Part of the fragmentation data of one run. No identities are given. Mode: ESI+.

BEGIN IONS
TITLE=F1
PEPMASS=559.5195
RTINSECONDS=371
559.518 100
492.527 4
391.478 5
268.295 4
222.913 6
215.004 5
197.020 4
184.076 6
107.011 5
81.069 7
END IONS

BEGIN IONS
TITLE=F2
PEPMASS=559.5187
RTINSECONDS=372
559.520 100
557.834 5
526.962 6
515.310 6
486.421 5
382.829 5
362.860 5
177.121 5
163.156 7
87.052 12
END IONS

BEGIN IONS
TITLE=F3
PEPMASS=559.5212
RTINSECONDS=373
559.516 100
539.522 5
538.518 4
450.469 6
235.128 5
222.910 6
161.139 5
161.082 7
109.097 4
87.053 12
END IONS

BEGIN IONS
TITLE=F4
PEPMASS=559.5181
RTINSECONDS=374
559.514 100
408.727 4
378.250 4
377.462 4
333.127 5
259.962 6
178.120 5
124.094 5
120.013 4
91.062 5
END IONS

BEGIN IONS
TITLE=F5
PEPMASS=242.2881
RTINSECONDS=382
242.286 100
198.030 8
196.132 12
157.072 10
146.051 8
144.087 11
128.960 17
124.100 10
108.075 11
80.037 11
END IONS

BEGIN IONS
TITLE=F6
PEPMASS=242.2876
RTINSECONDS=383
242.289 100
192.914 8
159.126 8
157.081 10
134.031 12
131.034 10
129.059 13
129.032 8
115.019 9
95.007 9
END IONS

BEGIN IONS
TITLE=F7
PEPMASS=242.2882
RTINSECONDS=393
242.289 100
216.132 11
145.047 9
129.055 23
115.022 13
113.024 10
111.046 10
107.075 12
77.046 9
77.014 12
END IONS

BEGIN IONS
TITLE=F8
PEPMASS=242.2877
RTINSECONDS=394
242.288 100
223.184 11
223.162 7
190.042 5
95.021 7
END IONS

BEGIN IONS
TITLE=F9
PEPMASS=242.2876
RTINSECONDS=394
242.289 100
160.091 8
129.053 8
113.074 10
END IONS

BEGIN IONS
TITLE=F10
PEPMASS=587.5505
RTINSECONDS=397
587.547 100
520.293 8
344.817 5
284.290 5
283.282 8
282.285 6
281.298 11
229.908 4
121.109 5
109.105 4
END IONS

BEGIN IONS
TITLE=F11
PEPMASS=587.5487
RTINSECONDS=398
587.550 100
390.860 6
284.288 20
283.286 17
282.244 6
181.125 6
137.066 6
98.994 8
87.053 8
81.078 6
END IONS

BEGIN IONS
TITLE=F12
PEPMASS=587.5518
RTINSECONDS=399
587.551 100
338.199 4
290.223 5
284.285 6
283.292 11
282.294 11
258.158 6
187.080 4
85.106 5
80.955 4
END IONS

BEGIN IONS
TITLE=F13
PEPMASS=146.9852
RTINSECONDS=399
133.968 15
123.971 100
122.978 5
121.970 12
101.119 5
100.116 12
92.934 3
END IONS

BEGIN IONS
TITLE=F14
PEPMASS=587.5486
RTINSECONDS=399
587.555 100
555.342 5
362.862 5
284.301 5
283.302 5
283.278 8
282.276 15
184.074 8
97.006 7
86.042 4
END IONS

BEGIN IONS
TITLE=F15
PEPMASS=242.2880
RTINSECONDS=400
242.292 100
223.164 9
200.074 8
147.080 13
147.051 12
129.852 14
129.054 43
107.071 9
85.107 7
END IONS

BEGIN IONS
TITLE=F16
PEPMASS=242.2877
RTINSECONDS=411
242.287 100
151.124 12
147.043 7
145.050 8
133.111 6
129.052 28
129.030 7
97.017 7
95.024 7
78.012 6
END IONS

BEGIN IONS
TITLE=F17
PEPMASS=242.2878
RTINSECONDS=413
242.289 100
226.144 6
225.153 7
211.087 4
175.035 7
171.110 6
158.066 7
129.056 7
111.046 6
106.956 5
END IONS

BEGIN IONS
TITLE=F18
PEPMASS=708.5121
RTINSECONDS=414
663.443 24
608.396 21
607.394 37
551.328 38
496.269 24
495.265 82
439.201 62
383.140 57
327.080 100
251.046 19
END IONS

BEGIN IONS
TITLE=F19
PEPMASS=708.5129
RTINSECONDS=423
663.453 22
607.392 54
551.331 48
496.272 34
495.268 100
440.210 30
439.205 99
383.143 91
327.081 95
251.051 38
END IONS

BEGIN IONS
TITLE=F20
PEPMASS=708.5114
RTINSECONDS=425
663.454 25
607.389 47
551.328 53
496.268 28
495.268 100
439.205 89
383.142 78
328.083 25
327.079 81
251.049 32
END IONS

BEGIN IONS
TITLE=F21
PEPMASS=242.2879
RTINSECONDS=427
242.289 100
172.096 9
131.033 5
129.053 19
113.018 8
111.045 8
END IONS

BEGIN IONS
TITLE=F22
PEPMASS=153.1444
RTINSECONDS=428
153.144 100
137.110 8
122.097 9
107.021 12
99.094 9
96.089 20
96.070 22
END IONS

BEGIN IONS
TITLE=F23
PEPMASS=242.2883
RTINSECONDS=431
242.288 100
176.110 8
158.053 8
147.045 9
129.054 13
111.047 7
97.018 4
END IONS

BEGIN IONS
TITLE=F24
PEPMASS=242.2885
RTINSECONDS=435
242.289 100
186.136 5
131.044 16
129.054 35
112.084 4
85.108 8
END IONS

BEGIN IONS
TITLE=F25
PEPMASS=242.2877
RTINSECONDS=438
242.287 100
216.119 6
202.133 9
181.071 6
129.052 9
126.137 13
120.068 7
113.025 15
112.999 7
95.024 6
END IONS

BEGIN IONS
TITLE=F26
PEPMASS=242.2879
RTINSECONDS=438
242.289 100
131.028 12
129.060 15
118.035 14
113.019 9
94.037 10
85.108 5
78.016 10
END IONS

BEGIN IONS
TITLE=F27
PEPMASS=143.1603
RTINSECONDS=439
131.968 17
128.100 7
121.971 100
103.961 16
100.117 40
98.955 7
90.946 8
85.083 13
84.049 9
80.947 12
END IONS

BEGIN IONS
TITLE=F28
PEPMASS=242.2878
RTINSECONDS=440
242.289 100
199.162 10
161.080 6
132.081 5
129.054 13
113.023 5
104.914 7
85.101 4
END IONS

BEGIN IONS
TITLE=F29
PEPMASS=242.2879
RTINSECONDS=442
242.289 100
166.135 13
145.047 18
139.076 6
113.017 9
111.043 6
97.075 12
82.057 5
END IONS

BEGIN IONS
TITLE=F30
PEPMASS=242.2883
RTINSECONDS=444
242.287 100
224.155 8
160.091 7
145.051 17
137.105 7
123.023 7
121.108 10
108.952 5
85.107 11
END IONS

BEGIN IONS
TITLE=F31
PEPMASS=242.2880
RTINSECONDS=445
242.290 100
199.100 9
145.053 9
131.057 10
129.054 7
118.034 6
113.024 16
108.075 9
85.107 8
80.976 12
END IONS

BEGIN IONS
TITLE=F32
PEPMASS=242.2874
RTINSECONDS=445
242.288 100
225.118 9
223.171 8
174.051 9
130.032 5
129.054 11
113.990 9
113.024 24
100.121 6
91.032 14
END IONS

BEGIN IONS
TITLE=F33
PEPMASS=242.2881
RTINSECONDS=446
242.285 100
185.099 9
145.048 8
134.077 9
131.033 9
129.056 17
115.041 5
87.114 10
END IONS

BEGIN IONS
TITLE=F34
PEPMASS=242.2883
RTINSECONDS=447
242.288 100
173.033 8
167.072 14
147.046 9
142.163 13
129.052 41
113.024 12
111.048 11
85.109 12
79.030 10
END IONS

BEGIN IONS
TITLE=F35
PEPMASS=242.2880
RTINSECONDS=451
242.288 100
163.071 13
133.013 10
129.052 23
127.039 10
120.060 11
113.021 24
111.030 10
95.024 9
82.060 12
END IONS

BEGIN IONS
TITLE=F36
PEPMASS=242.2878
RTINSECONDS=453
242.288 100
221.121 7
203.100 7
161.096 7
160.092 8
147.096 7
147.047 11
129.053 7
107.054 7
85.105 12
END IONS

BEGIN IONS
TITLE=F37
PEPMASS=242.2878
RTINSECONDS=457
242.290 100
162.115 9
133.024 4
131.032 4
129.056 17
127.035 5
113.026 14
101.123 4
85.110 16
77.014 9
END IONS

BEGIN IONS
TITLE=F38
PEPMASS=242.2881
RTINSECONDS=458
242.289 100
224.174 7
129.053 5
113.026 15
111.042 6
85.110 7
END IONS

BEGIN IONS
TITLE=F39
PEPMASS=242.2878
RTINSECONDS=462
242.288 100
223.164 8
200.858 10
146.043 6
131.031 5
129.055 5
117.080 5
113.023 7
100.117 8
85.109 13
END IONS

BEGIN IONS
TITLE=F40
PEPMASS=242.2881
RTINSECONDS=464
242.287 100
196.123 8
147.043 6
123.125 5
115.021 6
113.014 4
95.013 11
85.111 4
END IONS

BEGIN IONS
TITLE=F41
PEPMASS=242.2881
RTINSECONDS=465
242.286 100
181.126 8
176.066 9
160.092 9
133.024 9
130.051 6
129.053 23
95.015 12
END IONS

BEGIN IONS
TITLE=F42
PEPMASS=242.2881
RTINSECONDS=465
242.288 100
224.174 5
208.123 5
147.043 8
130.056 7
122.067 4
119.034 6
111.037 5
86.116 8
85.107 4
END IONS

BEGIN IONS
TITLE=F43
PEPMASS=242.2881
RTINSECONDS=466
242.288 100
225.150 11
223.167 5
201.097 6
199.124 6
145.043 6
131.046 7
130.049 5
129.054 16
END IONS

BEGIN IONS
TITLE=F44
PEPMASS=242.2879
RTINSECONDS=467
242.287 100
239.847 5
167.866 11
129.053 6
119.901 4
113.028 6
END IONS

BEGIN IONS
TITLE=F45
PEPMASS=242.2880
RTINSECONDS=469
242.290 100
173.100 7
147.047 6
145.914 7
145.052 10
129.051 18
127.036 6
118.853 9
113.022 8
95.023 8
END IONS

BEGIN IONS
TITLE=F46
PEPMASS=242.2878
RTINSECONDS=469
242.288 100
171.062 8
160.099 20
130.052 9
129.052 7
117.070 5
115.017 5
113.027 7
96.014 9
95.011 9
END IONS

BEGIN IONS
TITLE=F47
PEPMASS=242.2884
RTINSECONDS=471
242.289 100
240.243 11
227.142 6
225.133 7
175.041 8
131.031 6
129.056 7
114.020 7
113.021 8
106.956 8
END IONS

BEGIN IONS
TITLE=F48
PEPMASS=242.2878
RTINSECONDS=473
242.289 100
160.095 5
129.051 17
127.041 9
126.138 6
124.093 11
112.998 5
95.020 5
END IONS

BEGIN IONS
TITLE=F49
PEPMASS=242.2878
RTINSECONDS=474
242.290 100
232.162 4
227.096 7
226.062 7
143.056 6
129.055 29
113.024 11
95.011 5
END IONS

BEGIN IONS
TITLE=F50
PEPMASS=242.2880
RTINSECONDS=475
242.287 100
224.099 10
180.859 9
161.078 4
129.054 10
95.011 7
END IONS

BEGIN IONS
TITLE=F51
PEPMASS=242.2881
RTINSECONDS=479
242.288 100
239.101 13
178.101 10
150.079 11
147.041 13
136.091 12
130.056 13
129.052 32
113.029 29
93.043 11
END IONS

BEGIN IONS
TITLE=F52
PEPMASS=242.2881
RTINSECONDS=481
242.286 100
223.164 7
205.096 11
186.069 7
145.051 15
129.052 8
111.043 18
105.917 4
104.037 11
END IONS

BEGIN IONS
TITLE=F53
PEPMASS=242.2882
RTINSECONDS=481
242.288 100
171.096 6
156.180 5
156.063 3
145.050 8
130.051 6
129.052 7
113.022 4
95.081 7
85.103 5
END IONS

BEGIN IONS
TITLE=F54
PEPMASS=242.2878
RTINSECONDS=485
242.289 100
159.098 15
158.082 14
155.064 11
130.038 10
129.051 18
126.131 14
113.015 10
85.107 23
78.042 12
END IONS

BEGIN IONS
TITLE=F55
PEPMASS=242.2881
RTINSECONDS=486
242.287 100
228.143 7
227.118 8
224.145 7
207.139 8
203.102 6
160.095 8
145.049 6
129.054 17
113.022 13
END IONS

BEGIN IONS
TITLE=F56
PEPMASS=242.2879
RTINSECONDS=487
242.288 100
211.095 6
185.074 8
156.046 5
145.050 19
141.072 12
137.106 9
129.052 19
113.023 23
97.108 6
END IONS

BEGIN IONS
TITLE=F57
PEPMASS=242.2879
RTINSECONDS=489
242.289 100
185.934 3
145.050 8
129.055 14
111.043 5
85.109 7
END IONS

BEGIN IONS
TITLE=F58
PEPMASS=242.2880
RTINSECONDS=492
242.290 100
176.995 11
147.038 12
145.049 9
133.003 6
113.024 33
111.041 7
95.095 7
85.109 11
END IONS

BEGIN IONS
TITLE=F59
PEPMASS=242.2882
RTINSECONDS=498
242.287 100
187.135 7
153.051 3
148.059 4
147.048 4
129.055 24
79.010 6
END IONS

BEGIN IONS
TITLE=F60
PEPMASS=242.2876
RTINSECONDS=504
242.286 100
227.139 7
146.015 3
129.054 28
115.069 6
115.019 4
113.023 7
111.046 5
86.114 10
END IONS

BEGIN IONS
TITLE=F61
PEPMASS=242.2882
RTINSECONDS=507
242.286 100
212.108 7
134.075 7
129.055 19
122.110 7
113.023 13
111.025 14
107.069 10
95.011 7
85.109 17
END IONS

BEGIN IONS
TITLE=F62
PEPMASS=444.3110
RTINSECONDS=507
442.297 8
400.264 10
399.306 19
399.256 100
341.188 8
340.321 10
299.156 9
277.146 7
199.081 12
90.985 13
END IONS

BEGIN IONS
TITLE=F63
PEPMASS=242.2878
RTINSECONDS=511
242.287 100
158.091 7
146.054 7
131.035 6
129.052 17
113.028 11
90.988 9
85.109 10
81.074 12
75.035 10
END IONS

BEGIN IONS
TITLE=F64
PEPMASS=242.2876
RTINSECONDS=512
242.287 100
212.113 6
182.876 3
172.118 10
129.053 11
124.090 6
113.024 10
96.022 5
91.061 6
END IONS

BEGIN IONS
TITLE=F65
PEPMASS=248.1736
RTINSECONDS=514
205.113 4
186.089 3
165.120 14
148.093 15
148.058 6
125.099 4
124.093 100
123.141 4
111.056 6
83.065 4
END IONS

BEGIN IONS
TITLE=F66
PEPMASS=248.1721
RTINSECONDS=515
206.144 3
189.117 6
149.094 4
148.095 26
125.095 4
124.093 100
107.067 13
93.046 3
83.067 12
END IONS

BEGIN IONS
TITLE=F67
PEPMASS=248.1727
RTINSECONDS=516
232.129 3
190.099 3
189.118 3
182.072 3
153.118 4
149.096 3
148.091 23
124.093 100
107.067 12
83.069 7
END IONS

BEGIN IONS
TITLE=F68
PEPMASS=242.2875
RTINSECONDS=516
242.288 100
240.071 6
223.163 7
181.973 7
147.047 9
134.067 10
131.023 10
129.054 5
85.111 10
END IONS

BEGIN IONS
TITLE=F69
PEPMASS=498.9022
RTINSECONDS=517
322.865 9
252.876 6
250.040 6
229.170 8
228.150 13
184.896 9
158.972 16
102.134 20
90.984 100
87.053 27
END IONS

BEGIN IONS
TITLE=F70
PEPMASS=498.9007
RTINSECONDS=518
430.988 9
362.935 14
339.291 14
236.887 11
226.952 49
158.970 75
121.110 11
102.133 41
90.985 100
87.051 12
END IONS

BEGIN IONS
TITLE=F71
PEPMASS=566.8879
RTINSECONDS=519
564.614 18
510.564 14
430.914 14
310.315 20
282.279 35
268.303 15
226.957 29
158.967 35
131.038 11
90.983 100
END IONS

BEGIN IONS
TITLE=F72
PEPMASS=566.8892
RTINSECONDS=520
430.917 16
362.931 13
310.327 23
310.252 13
282.295 17
227.964 13
226.955 47
158.968 54
91.035 12
90.983 100
END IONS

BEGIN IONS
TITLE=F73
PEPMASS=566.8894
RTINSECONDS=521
497.544 10
364.830 7
327.336 9
310.315 21
255.129 7
226.955 42
184.894 8
158.967 14
108.996 9
90.984 100
END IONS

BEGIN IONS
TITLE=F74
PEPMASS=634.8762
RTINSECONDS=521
362.935 16
332.193 9
312.314 10
310.313 10
272.168 12
226.954 72
184.888 10
158.965 14
97.109 13
90.983 100
END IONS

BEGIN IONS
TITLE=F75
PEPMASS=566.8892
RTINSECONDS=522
430.909 19
310.316 35
294.878 14
282.330 14
282.283 39
226.957 57
165.122 11
158.968 27
101.031 12
90.986 100
END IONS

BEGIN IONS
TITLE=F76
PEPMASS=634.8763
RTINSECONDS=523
430.911 9
388.895 13
310.309 15
233.125 11
226.959 43
184.075 20
158.970 30
90.984 100
87.050 8
85.039 16
END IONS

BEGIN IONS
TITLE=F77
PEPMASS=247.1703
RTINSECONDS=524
206.151 4
203.086 4
187.104 5
148.092 9
125.092 13
124.093 100
108.063 4
107.069 12
84.052 5
83.066 20
END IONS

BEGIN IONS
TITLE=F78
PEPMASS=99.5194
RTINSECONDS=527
97.017 100
92.949 28
88.011 36
84.952 20
74.945 45
END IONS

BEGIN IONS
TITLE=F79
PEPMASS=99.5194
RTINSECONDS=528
98.017 37
97.016 100
96.952 7
89.003 7
88.011 46
85.950 8
84.951 16
80.005 9
79.005 8
74.945 10
END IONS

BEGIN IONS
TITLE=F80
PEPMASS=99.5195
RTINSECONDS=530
98.010 5
97.017 100
92.955 13
92.047 5
89.034 4
88.029 11
88.011 41
87.013 5
79.009 15
74.944 5
END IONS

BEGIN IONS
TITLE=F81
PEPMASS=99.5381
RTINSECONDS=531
98.016 25
97.017 100
93.960 9
92.954 9
90.008 8
89.012 14
88.032 18
88.013 36
86.010 11
END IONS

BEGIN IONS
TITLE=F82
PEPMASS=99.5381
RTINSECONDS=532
98.014 37
97.017 100
92.950 15
89.034 12
88.012 18
74.945 15
END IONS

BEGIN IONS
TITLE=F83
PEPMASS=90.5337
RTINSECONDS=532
89.009 19
88.031 100
88.012 82
87.915 22
86.879 8
74.987 15
END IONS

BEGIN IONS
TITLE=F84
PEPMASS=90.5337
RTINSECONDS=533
88.031 100
88.012 64
87.009 12
79.027 33
77.021 26
74.984 11
74.941 12
END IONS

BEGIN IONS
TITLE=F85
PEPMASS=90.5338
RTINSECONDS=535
88.032 85
88.012 27
87.008 26
79.028 100
77.024 84
END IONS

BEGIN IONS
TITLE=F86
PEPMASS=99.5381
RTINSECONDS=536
98.014 57
97.036 29
97.018 100
96.017 67
92.955 21
90.954 31
89.011 18
88.028 39
88.011 51
87.011 42
END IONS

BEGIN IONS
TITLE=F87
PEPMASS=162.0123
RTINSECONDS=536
159.947 8
159.076 10
134.077 12
116.977 39
115.985 12
102.978 10
101.036 12
94.950 13
84.967 100
74.938 54
END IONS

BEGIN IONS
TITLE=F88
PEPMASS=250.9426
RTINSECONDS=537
230.132 16
226.942 16
212.945 30
200.951 47
194.950 20
169.927 20
130.943 24
119.093 18
116.997 16
84.967 100
END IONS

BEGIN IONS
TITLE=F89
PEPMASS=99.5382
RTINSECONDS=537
98.011 9
97.017 100
96.017 18
93.011 9
92.955 10
90.955 10
88.030 21
88.013 17
87.011 48
79.029 10
END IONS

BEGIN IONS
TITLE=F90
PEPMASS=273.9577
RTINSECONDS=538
232.938 16
220.933 13
210.928 13
194.956 19
192.950 18
176.941 24
158.933 51
148.094 17
136.929 14
84.967 100
END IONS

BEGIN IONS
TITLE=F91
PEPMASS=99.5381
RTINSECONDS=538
98.015 59
97.016 74
96.017 100
92.956 39
89.008 15
88.030 19
88.011 34
87.011 58
78.004 17
74.943 16
END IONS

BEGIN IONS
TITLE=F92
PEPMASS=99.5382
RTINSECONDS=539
98.014 54
97.036 27
97.017 100
96.017 92
90.955 65
88.031 34
88.010 25
87.013 85
86.024 24
77.022 18
END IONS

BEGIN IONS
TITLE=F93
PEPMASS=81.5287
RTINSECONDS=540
79.026 3
76.523 100
END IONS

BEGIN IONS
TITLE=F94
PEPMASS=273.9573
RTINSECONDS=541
252.963 11
234.959 11
212.961 11
204.950 12
202.893 12
194.952 30
170.969 13
102.977 48
88.963 10
84.967 100
END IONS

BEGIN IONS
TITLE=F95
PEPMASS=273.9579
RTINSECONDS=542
234.954 15
216.955 22
212.906 14
194.951 40
176.945 22
166.938 16
164.925 15
158.930 16
102.975 36
84.967 100
END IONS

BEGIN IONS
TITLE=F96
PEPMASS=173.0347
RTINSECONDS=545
150.020 52
132.006 34
127.006 40
122.027 100
106.030 23
104.016 24
97.015 22
90.908 18
84.968 52
80.999 17
END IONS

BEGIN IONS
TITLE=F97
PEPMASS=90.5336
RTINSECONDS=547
88.028 33
87.074 11
87.012 100
86.029 20
79.025 16
78.005 13
77.029 27
END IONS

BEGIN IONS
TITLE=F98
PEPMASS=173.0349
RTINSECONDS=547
150.020 51
132.011 50
127.003 25
122.026 100
108.995 33
99.010 24
97.014 21
88.019 24
84.966 20
80.998 15
END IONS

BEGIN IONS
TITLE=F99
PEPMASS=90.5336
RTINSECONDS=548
88.030 100
87.081 7
87.040 8
87.011 92
79.023 35
77.020 10
END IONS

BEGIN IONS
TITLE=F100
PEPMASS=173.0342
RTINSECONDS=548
150.020 40
148.983 18
132.012 27
127.003 36
122.025 100
99.011 42
97.014 34
88.021 69
84.968 52
80.999 20
END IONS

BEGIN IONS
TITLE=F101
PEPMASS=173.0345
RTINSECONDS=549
150.021 36
132.009 37
127.004 23
122.027 100
108.994 20
104.017 27
99.011 41
97.014 34
88.022 19
84.968 42
END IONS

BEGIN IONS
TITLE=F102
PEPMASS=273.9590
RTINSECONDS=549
252.964 46
234.954 100
226.964 11
217.946 10
216.948 27
208.884 13
204.951 21
202.951 11
152.958 10
84.964 20
END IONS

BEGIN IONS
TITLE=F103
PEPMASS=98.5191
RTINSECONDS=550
97.016 20
96.016 96
95.021 10
92.952 7
90.957 38
87.011 100
85.991 7
79.009 4
75.008 7
74.946 4
END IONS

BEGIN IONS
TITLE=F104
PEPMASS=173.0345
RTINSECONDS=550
150.020 36
132.009 26
127.005 23
122.026 100
104.014 20
99.010 59
97.014 38
84.967 15
81.000 15
79.007 14
END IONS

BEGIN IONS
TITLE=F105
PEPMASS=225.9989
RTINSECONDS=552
184.975 87
174.988 100
156.976 37
138.966 26
128.957 25
116.977 44
108.967 31
101.957 34
90.952 29
74.961 28
END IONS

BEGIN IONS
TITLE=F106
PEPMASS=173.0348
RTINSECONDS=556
150.018 72
132.011 57
122.025 100
108.994 40
107.957 27
104.016 44
99.009 91
97.016 54
87.953 28
79.003 33
END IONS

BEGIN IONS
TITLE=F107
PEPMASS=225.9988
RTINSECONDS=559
203.941 28
184.975 88
174.988 100
158.994 23
156.980 45
136.957 33
118.948 60
116.976 24
113.970 27
90.954 32
END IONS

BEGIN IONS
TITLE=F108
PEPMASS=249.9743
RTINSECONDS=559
226.959 29
216.941 17
203.943 100
199.884 13
191.035 16
187.933 21
185.930 13
184.975 32
181.917 22
84.968 18
END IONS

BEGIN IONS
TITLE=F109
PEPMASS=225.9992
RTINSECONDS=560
184.975 54
175.990 14
174.990 100
163.943 16
153.959 12
136.959 33
116.978 28
114.978 12
101.956 13
90.957 22
END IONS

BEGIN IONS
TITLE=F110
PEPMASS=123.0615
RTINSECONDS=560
123.062 73
117.968 15
99.954 33
99.008 14
97.018 16
96.051 10
90.954 17
83.065 13
80.058 100
79.005 24
END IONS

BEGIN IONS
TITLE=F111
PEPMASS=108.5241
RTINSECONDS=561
106.020 9
105.022 26
97.012 10
96.016 100
95.018 10
93.014 7
90.952 8
87.011 75
86.014 13
84.014 21
END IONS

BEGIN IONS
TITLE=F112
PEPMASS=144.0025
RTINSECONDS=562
122.025 79
121.971 61
120.033 13
116.979 13
104.017 39
102.978 22
99.012 45
97.014 66
84.967 100
79.006 13
END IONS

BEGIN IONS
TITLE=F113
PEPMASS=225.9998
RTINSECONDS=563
184.972 90
174.991 100
156.977 21
153.957 17
146.964 17
136.958 31
134.962 33
118.949 36
113.970 25
84.966 19
END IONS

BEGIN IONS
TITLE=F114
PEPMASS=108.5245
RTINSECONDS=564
106.023 16
105.023 22
100.946 10
99.958 9
97.957 9
96.016 87
95.014 9
90.955 9
87.012 100
86.015 36
END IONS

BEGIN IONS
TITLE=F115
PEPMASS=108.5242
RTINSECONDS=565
105.021 8
104.004 7
96.016 40
95.019 18
93.064 6
90.958 12
87.123 5
87.012 100
83.004 6
75.010 6
END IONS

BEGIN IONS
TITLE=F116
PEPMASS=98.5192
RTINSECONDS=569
97.017 11
96.016 100
95.018 6
90.954 49
88.961 4
88.014 5
87.011 92
86.013 6
78.007 19
75.008 5
END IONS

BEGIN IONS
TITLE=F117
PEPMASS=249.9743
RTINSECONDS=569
226.963 27
205.939 26
203.942 100
186.939 42
185.932 45
184.976 35
174.992 40
168.926 20
167.923 34
166.940 21
END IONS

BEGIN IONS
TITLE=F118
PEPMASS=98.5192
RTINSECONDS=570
97.017 7
96.017 94
90.955 46
89.997 4
88.016 11
87.012 100
86.992 5
80.020 6
78.008 6
77.965 5
END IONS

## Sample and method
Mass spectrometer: impact
Run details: method: organic extract, LC-MS positive; run type: pooled QC
Project: Leishmania major ear infection Apr 2017
Repository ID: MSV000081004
